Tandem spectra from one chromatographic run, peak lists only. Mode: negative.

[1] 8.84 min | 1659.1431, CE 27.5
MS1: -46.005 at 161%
303.233/100
281.250/62
1382.883/53
1441.275/52
561.262/46
555.102/42
699.188/41
540.892/38
737.142/37
371.007/36
246.609/34
238.698/33
306.382/31
183.047/30
133.224/23
119.591/22
130.804/21

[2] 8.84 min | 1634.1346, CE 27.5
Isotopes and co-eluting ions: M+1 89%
303.233/100
255.233/21
281.249/21
792.554/17
766.540/17
480.311/6
259.244/4
168.044/3

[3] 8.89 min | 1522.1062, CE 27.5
288.293/100
740.548/56
241.218/37
152.997/8
699.074/4
216.011/4
1288.428/4
841.384/3
377.211/3
429.850/3
817.139/3
380.909/3
544.672/3
237.188/3

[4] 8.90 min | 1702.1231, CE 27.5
303.232/100
1609.440/83
317.244/58
231.008/51
233.016/46
262.891/46
119.098/33

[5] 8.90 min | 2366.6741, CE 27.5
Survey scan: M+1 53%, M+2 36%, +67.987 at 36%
303.232/100
281.250/45
766.542/44
255.234/43
253.219/36
1893.099/27
2174.690/27
1237.070/25
742.548/25
1510.940/24
823.439/23
497.756/21
540.440/20
344.822/20
769.965/20
600.353/19
606.920/18
232.104/14

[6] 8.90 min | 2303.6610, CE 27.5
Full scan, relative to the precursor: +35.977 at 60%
288.293/100
740.549/72
241.218/33
636.871/14
289.295/14
741.555/12
486.511/12
303.247/11
477.877/11
287.289/10
218.926/9
228.770/9
170.723/7
160.693/7

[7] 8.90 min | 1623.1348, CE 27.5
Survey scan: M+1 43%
303.232/100
1400.139/43
1014.372/39
540.157/37
255.233/34
258.826/32
346.919/29
185.863/26
220.247/25
134.333/20

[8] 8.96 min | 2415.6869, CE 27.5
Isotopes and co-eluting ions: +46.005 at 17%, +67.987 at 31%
303.233/100
766.541/35
255.234/25
281.248/17
792.555/15
304.237/11
480.311/7
1639.936/5
1004.460/5
259.247/5
751.956/5
837.555/5
407.225/5
767.534/5
506.323/5
669.463/4
519.154/4
407.034/4

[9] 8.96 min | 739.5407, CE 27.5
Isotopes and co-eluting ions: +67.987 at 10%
287.286/100
241.218/37
91.976/13
739.541/10
152.997/8
603.051/3

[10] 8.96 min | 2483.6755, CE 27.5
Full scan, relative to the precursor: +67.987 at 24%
1453.228/100
303.234/89
2306.078/78
1002.540/72
886.618/71
323.618/58
649.391/57
397.026/53
455.212/53
177.821/46

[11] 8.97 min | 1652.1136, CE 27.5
906.773/100
533.244/99
842.687/93
503.204/84
303.234/83
190.744/68
186.093/57
160.402/55
125.139/53
127.780/53
127.952/47

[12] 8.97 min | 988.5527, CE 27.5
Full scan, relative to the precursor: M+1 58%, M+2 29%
91.977/100
112.987/94
908.494/23
218.976/22
462.339/22
543.142/21
228.926/21
199.255/19
105.003/18

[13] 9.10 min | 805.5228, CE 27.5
280.237/100
279.233/84
281.240/60
256.237/36
255.233/29
257.240/18
282.243/16
745.550/13
91.975/5
327.233/5
258.243/5
168.044/5
482.315/4
481.313/4
284.248/4
283.244/4
328.238/3

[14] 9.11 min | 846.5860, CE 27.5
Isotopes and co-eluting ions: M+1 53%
89.025/100
91.974/23
279.233/20
255.233/7
486.036/4
403.259/3

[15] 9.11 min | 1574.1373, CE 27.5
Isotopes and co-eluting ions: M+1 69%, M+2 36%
279.233/100
742.536/41
255.234/32
669.086/9
525.856/8
415.639/8
298.193/7
373.076/7
241.425/6
249.081/6
164.085/5
160.496/5
118.715/4
112.935/3
109.407/3

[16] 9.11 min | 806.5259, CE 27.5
280.237/100
281.240/81
279.233/62
256.237/35
255.233/35
282.242/31
257.240/27
91.976/15
329.247/11
283.245/10
746.562/9
258.243/8
327.234/6
168.045/5
284.248/5
482.317/4
183.028/4
79.954/4

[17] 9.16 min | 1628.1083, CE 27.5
112.987/100
279.233/59
255.233/16
1561.132/15
669.978/15
340.849/12
589.211/11
223.564/11
456.441/11
435.424/11
270.529/11
188.030/10
283.186/9
234.054/9
130.370/7

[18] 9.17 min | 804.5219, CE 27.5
280.237/100
279.233/90
281.240/35
255.233/33
256.237/30
744.547/11
257.240/9
91.974/6
481.315/5
168.044/4
327.235/4
482.316/3

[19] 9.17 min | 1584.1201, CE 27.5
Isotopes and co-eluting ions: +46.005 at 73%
279.233/100
303.233/73
255.234/58
742.541/35
766.537/27
480.309/22
1452.693/12
1167.842/12
1027.827/10
226.823/7
274.713/7
233.107/6
160.140/6
109.454/4

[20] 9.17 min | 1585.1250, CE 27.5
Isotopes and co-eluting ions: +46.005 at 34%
279.233/100
303.234/79
255.233/61
742.539/23
304.236/20
766.543/17
280.237/15
256.237/13
767.547/12
480.306/11
168.045/10
542.788/9
632.961/8
449.956/8
417.546/7
194.532/6
191.652/5

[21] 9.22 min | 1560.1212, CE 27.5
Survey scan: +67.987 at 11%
279.233/100
742.540/38
255.233/34
480.309/6

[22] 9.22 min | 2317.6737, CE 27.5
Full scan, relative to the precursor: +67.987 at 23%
279.233/100
742.541/47
255.233/29
280.237/9
743.546/8
480.310/6
279.202/5

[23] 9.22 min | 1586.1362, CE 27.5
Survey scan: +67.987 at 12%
279.233/100
281.249/19
768.556/17
742.539/16
255.233/15
480.310/4
506.326/3

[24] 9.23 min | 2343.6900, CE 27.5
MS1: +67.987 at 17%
279.233/100
742.541/33
255.233/25
768.554/18
281.248/14
280.237/8
743.543/8
480.309/3
256.237/3

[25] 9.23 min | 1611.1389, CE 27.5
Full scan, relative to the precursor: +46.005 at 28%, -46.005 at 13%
279.234/100
303.234/87
281.249/49
255.233/37
304.235/29
1009.103/20
792.560/19
405.448/16
335.002/14
256.239/14
199.432/12
203.635/11
164.674/11
146.529/11
158.849/10
118.891/9
121.678/8

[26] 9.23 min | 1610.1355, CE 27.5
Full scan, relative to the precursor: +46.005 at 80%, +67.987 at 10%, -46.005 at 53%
279.233/100
303.233/86
255.234/30
281.249/28
742.539/17
524.230/16
1148.429/16
792.554/14
1079.188/13
1288.647/13
136.034/7

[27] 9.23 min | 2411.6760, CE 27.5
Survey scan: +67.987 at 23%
279.233/100
742.541/70
552.944/27
577.678/25
381.336/24
410.828/24
417.675/20
229.177/16

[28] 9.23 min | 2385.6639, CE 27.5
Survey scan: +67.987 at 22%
279.234/100
1774.249/64
906.095/52
576.930/45
344.636/38
342.224/35

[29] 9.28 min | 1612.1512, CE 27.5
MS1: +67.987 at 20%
279.233/100
281.249/37
768.556/34
506.325/6

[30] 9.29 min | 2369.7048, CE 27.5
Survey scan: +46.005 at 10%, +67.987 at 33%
279.233/100
281.249/33
768.559/27
742.539/14
255.233/11
280.236/8
2327.296/6
2211.553/5
1517.979/5
2082.496/5
1395.957/5
1905.530/4
1301.737/4
506.326/4
511.310/4
366.623/3

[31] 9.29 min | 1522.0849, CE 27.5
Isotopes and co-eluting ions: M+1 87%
303.233/100
255.234/35
281.248/14
452.279/11
259.244/8
254.555/7
317.185/7
390.790/7
160.029/6
313.761/6

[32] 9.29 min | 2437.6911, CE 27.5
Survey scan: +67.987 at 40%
279.232/100
768.553/40
470.482/30
285.915/30
328.251/27
325.659/26
235.145/23
201.435/21

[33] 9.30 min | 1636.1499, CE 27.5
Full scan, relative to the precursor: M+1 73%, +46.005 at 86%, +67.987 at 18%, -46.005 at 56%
279.235/100
303.235/90
281.249/60
800.470/36
1598.398/34
392.151/26
307.264/26
460.229/25
168.289/21
135.580/19
147.054/18

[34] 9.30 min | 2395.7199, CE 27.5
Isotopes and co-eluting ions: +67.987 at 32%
279.233/100
281.248/33
768.556/31
280.237/16
506.324/10
681.466/8
431.368/7
284.657/7
198.095/7

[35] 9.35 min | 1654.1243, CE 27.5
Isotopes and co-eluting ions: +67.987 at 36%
279.234/100
1161.375/53
1261.956/50
942.859/46
771.486/45
526.131/42
190.707/31
181.553/27
141.565/26
147.816/23

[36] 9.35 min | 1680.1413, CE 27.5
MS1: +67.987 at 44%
862.976/100
537.257/93
257.236/86
220.180/84
275.616/83
183.061/68
181.425/68
183.749/67
159.764/65
152.450/63
121.047/59
145.568/57
124.031/55

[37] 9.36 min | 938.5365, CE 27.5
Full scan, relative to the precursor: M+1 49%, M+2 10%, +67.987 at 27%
112.987/100
91.972/20
91.978/14
365.705/9
106.147/8
103.104/8
70.004/8

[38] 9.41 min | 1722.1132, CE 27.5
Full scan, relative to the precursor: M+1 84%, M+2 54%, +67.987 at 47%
1122.044/100
1615.692/94
454.175/77
278.110/71
284.201/67
142.174/49
183.033/47

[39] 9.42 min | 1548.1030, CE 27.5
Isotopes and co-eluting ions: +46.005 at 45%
303.234/100
281.250/49
1379.537/32
473.181/31
359.949/24
284.623/23
440.800/23
149.885/19
187.967/18
138.536/17
110.805/14

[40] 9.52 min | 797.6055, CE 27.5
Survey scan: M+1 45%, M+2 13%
288.293/100
241.218/31
737.585/6
466.295/4
168.044/4

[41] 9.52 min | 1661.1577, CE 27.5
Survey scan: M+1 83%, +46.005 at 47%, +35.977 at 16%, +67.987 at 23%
329.249/100
255.234/56
792.551/32
330.254/28
285.259/24
793.564/22
1647.373/17
256.238/15
1208.042/15
380.380/10
197.069/9
286.258/9
198.830/8

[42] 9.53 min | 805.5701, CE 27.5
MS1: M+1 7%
91.976/100
280.238/78
279.234/49
281.239/44
256.238/25
288.295/17
257.242/17
255.233/15
282.244/13
326.074/13
647.071/12

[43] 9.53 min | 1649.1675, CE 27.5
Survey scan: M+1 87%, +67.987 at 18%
1484.581/100
370.743/73
389.025/69
289.836/66
308.226/65
190.303/65
208.049/55
174.584/55
115.606/41

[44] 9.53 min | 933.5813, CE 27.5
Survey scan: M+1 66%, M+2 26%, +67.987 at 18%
112.987/100
91.974/80
91.980/29
383.786/21

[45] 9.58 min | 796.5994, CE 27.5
287.287/100
241.218/42
91.975/8
736.576/6
466.294/4

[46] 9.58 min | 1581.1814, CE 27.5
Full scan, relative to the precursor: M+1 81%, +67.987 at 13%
288.292/100
305.249/82
737.590/37
241.218/33
768.556/24
255.233/20
279.233/12
1302.580/8
671.815/7
862.907/6
242.494/6
299.924/6
505.903/6
463.220/6
160.890/5
293.007/5
206.275/5

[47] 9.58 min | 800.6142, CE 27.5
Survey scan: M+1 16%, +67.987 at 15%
289.296/100
288.293/73
91.975/55
290.299/49
241.218/34
242.221/24
291.302/18
243.224/14
740.595/10
584.009/10
337.210/8
606.120/8
201.935/6
56.000/5

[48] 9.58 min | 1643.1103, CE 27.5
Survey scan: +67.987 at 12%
885.552/100
283.264/23
303.234/19
241.013/15
581.318/11
419.258/9
1550.957/8
558.116/7
372.103/6
614.597/6
152.997/6
660.677/6
321.405/5
282.505/5
157.663/4
145.368/4
151.207/4
148.813/4

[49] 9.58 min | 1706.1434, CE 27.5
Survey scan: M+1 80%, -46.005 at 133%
885.549/100
581.309/19
303.232/18
283.266/18
1126.627/12
619.587/12
547.804/10
241.011/10
228.387/9
285.241/8

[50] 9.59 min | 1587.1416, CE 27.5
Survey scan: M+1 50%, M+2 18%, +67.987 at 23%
255.234/100
279.234/84
305.248/83
764.446/71
630.011/55
338.447/54
280.238/53
839.727/52
573.888/51
278.291/47
382.236/42
415.361/42
226.549/41
132.302/34
133.651/33
187.041/33
163.227/31

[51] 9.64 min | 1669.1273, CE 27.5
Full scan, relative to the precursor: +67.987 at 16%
885.551/100
303.233/29
283.264/22
241.012/19
419.257/14
581.310/14
152.997/6
223.002/5
599.323/4
297.039/3

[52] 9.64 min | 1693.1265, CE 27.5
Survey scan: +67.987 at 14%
885.551/100
303.233/31
283.265/27
241.013/21
419.257/17
581.310/14
152.997/6
223.002/5

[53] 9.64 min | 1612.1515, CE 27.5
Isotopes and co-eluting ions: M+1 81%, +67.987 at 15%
305.249/100
255.234/39
768.556/36
279.235/19
922.327/8
1515.359/8
441.792/7
365.412/7
269.658/6
177.531/5
129.796/5
128.787/5
150.788/4
144.299/4
118.768/4
154.833/4

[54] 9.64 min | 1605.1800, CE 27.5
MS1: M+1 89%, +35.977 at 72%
288.293/100
329.248/79
255.233/41
792.551/41
737.587/40
241.219/27
804.286/23
141.366/14
172.765/14
157.189/13
135.182/12

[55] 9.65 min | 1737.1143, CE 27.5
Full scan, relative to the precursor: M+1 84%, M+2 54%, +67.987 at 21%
885.548/100
419.260/21
303.235/19
283.265/15
241.013/14
581.312/10
609.183/7
333.540/7
207.033/6
152.239/6
144.605/5

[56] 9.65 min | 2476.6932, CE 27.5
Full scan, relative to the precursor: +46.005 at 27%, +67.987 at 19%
885.551/100
283.264/32
241.012/26
303.233/26
886.561/19
581.311/18
1559.371/17
2345.870/15
1077.977/15
960.220/13
536.905/12
247.283/11
608.543/11
373.151/11
427.412/11
285.680/10
386.736/10

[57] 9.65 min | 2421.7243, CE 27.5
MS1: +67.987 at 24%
885.552/100
886.555/32
241.013/25
283.265/24
303.234/21
1845.662/15
677.973/13
617.667/13
771.796/12
368.769/11
223.004/10
305.251/9
323.022/9
182.243/8

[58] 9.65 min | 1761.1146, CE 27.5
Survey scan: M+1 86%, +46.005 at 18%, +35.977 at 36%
885.549/100
303.233/22
241.014/22
419.257/21
1216.264/17
581.310/17
283.264/16
743.475/14
585.940/13
647.697/13
141.734/11
187.830/10
137.101/9
166.687/8
128.743/8
129.964/7

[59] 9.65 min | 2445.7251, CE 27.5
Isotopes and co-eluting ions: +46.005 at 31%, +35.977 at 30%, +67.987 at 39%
885.558/100
886.541/42
1578.489/31
2442.588/26
1869.000/26
1834.892/23
487.903/23
283.263/23
305.247/20
241.013/17
304.092/16
266.675/14
190.534/13

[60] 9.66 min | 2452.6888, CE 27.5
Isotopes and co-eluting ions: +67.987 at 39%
885.556/100
283.265/32
886.562/29
303.233/24
419.257/17
581.319/15
829.902/15
241.013/14
1314.961/13
724.173/12
250.584/10
223.002/10
175.361/9
261.437/9
248.117/9
236.537/9
170.596/6

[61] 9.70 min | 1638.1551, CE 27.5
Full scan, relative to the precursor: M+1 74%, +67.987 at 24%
885.555/100
305.249/48
303.234/26
283.265/22
241.013/18
255.234/17
581.311/14
794.574/13
419.257/11
281.248/10
329.248/9
777.423/7
420.413/6
444.881/5
304.228/5
119.489/3
168.145/3

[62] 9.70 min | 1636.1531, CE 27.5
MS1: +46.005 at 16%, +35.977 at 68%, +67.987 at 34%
305.249/100
329.249/82
255.233/68
792.554/37
279.233/35
768.561/29
480.311/20
995.608/19
285.259/19
375.734/17
264.890/16
559.909/16
431.897/15
269.899/15
303.123/14
217.539/14
203.834/13
214.961/12

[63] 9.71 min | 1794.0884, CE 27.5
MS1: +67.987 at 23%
885.551/100
886.553/43
303.233/32
283.264/30
241.012/25
581.314/19
419.257/12
1578.134/11
1163.114/9
461.433/9
362.685/7
304.959/7
288.396/7
225.603/6
152.997/6
127.880/6
130.197/5
170.008/5

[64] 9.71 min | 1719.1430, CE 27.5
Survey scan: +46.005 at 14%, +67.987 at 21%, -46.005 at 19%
885.548/100
886.550/60
283.265/44
241.013/39
303.233/37
419.258/26
1470.269/17
152.997/14
581.312/14
244.180/11
303.821/10
273.211/10
217.964/10
284.265/9
266.307/9
136.149/8
144.889/7

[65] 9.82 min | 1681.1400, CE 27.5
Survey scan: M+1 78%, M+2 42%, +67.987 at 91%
885.559/100
1338.625/59
1052.659/52
984.170/50
303.236/46
909.345/46
235.202/44
324.809/36
232.229/33
250.154/31
117.460/26
123.362/25

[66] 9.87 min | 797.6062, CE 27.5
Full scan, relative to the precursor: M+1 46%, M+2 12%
288.293/100
241.218/34
737.585/7
466.295/4
91.976/4
168.044/3

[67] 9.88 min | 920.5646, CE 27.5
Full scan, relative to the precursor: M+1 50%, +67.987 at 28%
112.987/100
91.974/29
171.207/8
319.228/8
244.005/7
742.976/7
99.047/7
239.802/7
150.097/6
65.065/5

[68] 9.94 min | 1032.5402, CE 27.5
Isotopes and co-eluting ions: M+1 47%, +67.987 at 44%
112.987/100
91.978/37
789.080/15
132.852/13
117.839/12
440.222/12
109.931/10

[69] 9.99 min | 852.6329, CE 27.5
329.249/100
792.615/61
255.233/58
168.044/37
285.259/25
303.234/21
78.959/13
91.976/12
301.217/9
281.249/8
480.309/7
283.264/6
169.048/5
88.072/4
401.286/4
224.071/4

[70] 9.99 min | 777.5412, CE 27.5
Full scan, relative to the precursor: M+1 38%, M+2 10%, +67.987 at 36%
288.293/100
241.218/32
91.979/9
91.972/8
438.265/5
309.302/4
192.912/4
125.144/4
346.915/4
192.895/4
111.943/3

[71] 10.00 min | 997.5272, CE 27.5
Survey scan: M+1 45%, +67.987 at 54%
861.554/100
91.978/62
91.971/38
283.265/36
241.013/29
419.259/24
581.317/21
464.151/21
936.630/19
779.437/18
620.108/18
124.912/17
181.800/16
165.187/16
209.883/16

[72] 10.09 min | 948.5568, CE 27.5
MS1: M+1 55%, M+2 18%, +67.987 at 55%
112.987/100
91.979/17
91.973/15
550.923/8
167.795/7
210.873/6

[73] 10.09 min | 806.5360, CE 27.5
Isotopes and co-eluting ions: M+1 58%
329.250/100
279.233/66
91.977/53
285.258/24
269.248/19
652.274/16
587.634/15
423.705/15
65.065/14
138.011/14
120.027/14
76.087/13
141.863/13
72.956/12
60.906/11

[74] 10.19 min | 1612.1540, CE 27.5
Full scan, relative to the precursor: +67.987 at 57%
305.249/100
255.234/34
768.556/29
306.253/25
769.560/17
277.217/12
256.237/10
1045.780/8
920.792/8
415.232/7
576.267/7
452.006/7
235.087/6
421.882/6
272.772/5
226.241/5

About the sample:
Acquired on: Thermo Q Exactive Orbitrap
Study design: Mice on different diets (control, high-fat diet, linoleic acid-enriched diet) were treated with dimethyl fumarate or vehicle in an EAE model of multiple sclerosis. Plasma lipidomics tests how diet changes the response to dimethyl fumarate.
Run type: pooled QC
This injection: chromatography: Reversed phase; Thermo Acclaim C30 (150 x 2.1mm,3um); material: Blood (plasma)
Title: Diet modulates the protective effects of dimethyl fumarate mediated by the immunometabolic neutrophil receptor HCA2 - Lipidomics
